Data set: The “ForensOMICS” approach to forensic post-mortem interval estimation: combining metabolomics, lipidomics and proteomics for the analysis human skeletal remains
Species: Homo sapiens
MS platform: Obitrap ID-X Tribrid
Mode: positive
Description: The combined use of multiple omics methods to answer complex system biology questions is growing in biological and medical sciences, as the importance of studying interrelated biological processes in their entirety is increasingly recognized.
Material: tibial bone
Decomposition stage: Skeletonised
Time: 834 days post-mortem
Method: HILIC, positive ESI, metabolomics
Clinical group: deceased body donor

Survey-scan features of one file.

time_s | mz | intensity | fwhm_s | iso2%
185 | 512.4140 | 6.4e4 | 9 | -
185 | 269.1122 | 6.3e4 | 3 | -
185 | 421.2051 | 6.2e4 | 2 | -
185 | 416.2490 | 5.9e4 | 2 | -
185 | 252.1331 | 5.9e4 | 5 | -
185 | 328.1855 | 5.7e4 | 4 | -
185 | 218.1167 | 5.6e4 | 5 | -
185 | 180.1012 | 5.6e4 | 5 | -
185 | 138.0545 | 5.5e4 | 11 | -
185 | 443.3395 | 5.3e4 | 9 | -
185 | 427.2176 | 5.2e4 | 3 | -
185 | 393.1742 | 5.2e4 | 4 | -
186 | 112.0752 | 1.6e5 | 4 | -
186 | 149.0704 | 1.2e5 | 10 | -
186 | 239.1131 | 8.0e4 | 4 | -
187 | 222.0864 | 6.3e4 | 3 | -
187 | 329.1808 | 1.3e5 | 4 | -
187 | 141.0653 | 8.0e4 | 5 | -
187 | 430.2637 | 7.7e4 | 5 | -
187 | 754.4402 | 5.8e4 | 6 | -
188 | 490.2845 | 3.5e5 | 4 | -
188 | 222.1481 | 3.2e5 | 3 | -
188 | 224.1000 | 2.8e5 | 4 | -
188 | 192.1376 | 1.7e5 | 6 | -
188 | 306.1050 | 1.7e5 | 4 | -
188 | 110.0596 | 1.7e5 | 4 | -
188 | 152.0700 | 1.2e5 | 6 | -
188 | 202.1179 | 1.1e5 | 4 | -
188 | 408.2508 | 9.2e4 | 5 | -
188 | 236.1636 | 8.9e4 | 3 | -
188 | 474.2896 | 7.9e4 | 7 | -
188 | 452.2768 | 7.3e4 | 6 | -
188 | 535.3137 | 6.2e4 | 4 | -
188 | 111.0548 | 5.3e4 | 6 | -
188 | 342.1764 | 5.2e4 | 4 | -
188 | 181.0577 | 3.5e5 | 4 | -
188 | 446.2586 | 2.9e5 | 6 | -
188 | 204.1335 | 2.0e5 | 3 | -
188 | 184.1074 | 1.9e5 | 5 | -
188 | 142.0493 | 1.0e5 | 4 | -
188 | 287.1103 | 6.9e4 | 4 | -
189 | 269.1234 | 2.0e5 | 5 | -
189 | 125.1068 | 1.1e5 | 6 | -
189 | 213.1702 | 9.6e4 | 3 | -
189 | 292.2108 | 5.7e4 | 6 | -
189 | 383.2284 | 5.5e4 | 7 | -
190 | 265.1286 | 1.9e5 | 5 | -
190 | 130.1334 | 1.7e5 | 5 | -
190 | 178.1220 | 7.1e4 | 8 | -
190 | 225.1590 | 6.5e4 | 9 | -
190 | 252.0969 | 5.7e4 | 9 | -
191 | 196.0961 | 7.8e4 | 5 | -
191 | 211.1434 | 6.4e4 | 7 | -
191 | 209.0913 | 6.2e4 | 7 | -
191 | 496.3029 | 6.1e4 | 7 | -
191 | 402.2327 | 3.2e5 | 5 | -
191 | 302.1336 | 1.5e5 | 5 | -
191 | 240.1334 | 1.5e5 | 5 | -
191 | 314.1700 | 1.3e5 | 5 | -
191 | 239.1382 | 7.3e4 | 5 | -
191 | 286.1752 | 7.1e4 | 5 | -
191 | 198.0867 | 6.4e4 | 5 | -
191 | 226.0814 | 6.2e4 | 4 | -
191 | 518.3153 | 5.3e4 | 7 | -
191 | 215.1019 | 5.1e4 | 5 | -
192 | 128.1429 | 1.7e5 | 4 | -
192 | 128.0701 | 1.3e5 | 6 | -
192 | 127.0497 | 1.2e5 | 9 | -
193 | 270.2166 | 2.3e5 | 3 | -
193 | 227.2110 | 1.8e5 | 4 | -
193 | 341.1804 | 1.6e5 | 5 | -
193 | 115.1225 | 1.2e5 | 3 | -
193 | 328.1492 | 1.1e5 | 3 | -
193 | 385.2074 | 1.1e5 | 8 | -
193 | 173.4618 | 1.1e5 | 8 | -
193 | 331.1489 | 9.7e4 | 4 | -
193 | 267.1440 | 8.1e4 | 3 | -
193 | 328.1856 | 7.2e4 | 6 | -
193 | 283.1391 | 6.9e4 | 3 | -
193 | 398.2390 | 6.2e4 | 6 | -
193 | 270.1327 | 6.0e4 | 3 | -
193 | 396.1870 | 5.4e4 | 4 | -
194 | 187.1071 | 1.1e5 | 5 | -
194 | 229.1539 | 7.5e4 | 3 | -
194 | 171.1122 | 6.2e4 | 5 | -
195 | 148.1115 | 1.9e5 | 4 | -
195 | 122.0960 | 1.3e5 | 5 | -
195 | 243.1806 | 9.6e4 | 3 | -
195 | 241.1287 | 9.0e4 | 14 | -
195 | 209.1388 | 6.0e4 | 4 | -
195 | 164.1176 | 5.4e4 | 3 | -
195 | 564.2646 | 1.2e5 | 5 | -
196 | 228.1334 | 2.0e5 | 5 | -
196 | 336.1656 | 1.0e5 | 5 | -
196 | 204.0860 | 1.0e5 | 6 | -
196 | 142.1221 | 2.8e5 | 3 | -
196 | 140.0701 | 1.7e5 | 5 | -
196 | 419.3148 | 1.7e5 | 19 | -
196 | 196.1074 | 1.6e5 | 6 | -
196 | 297.1535 | 1.4e5 | 5 | -
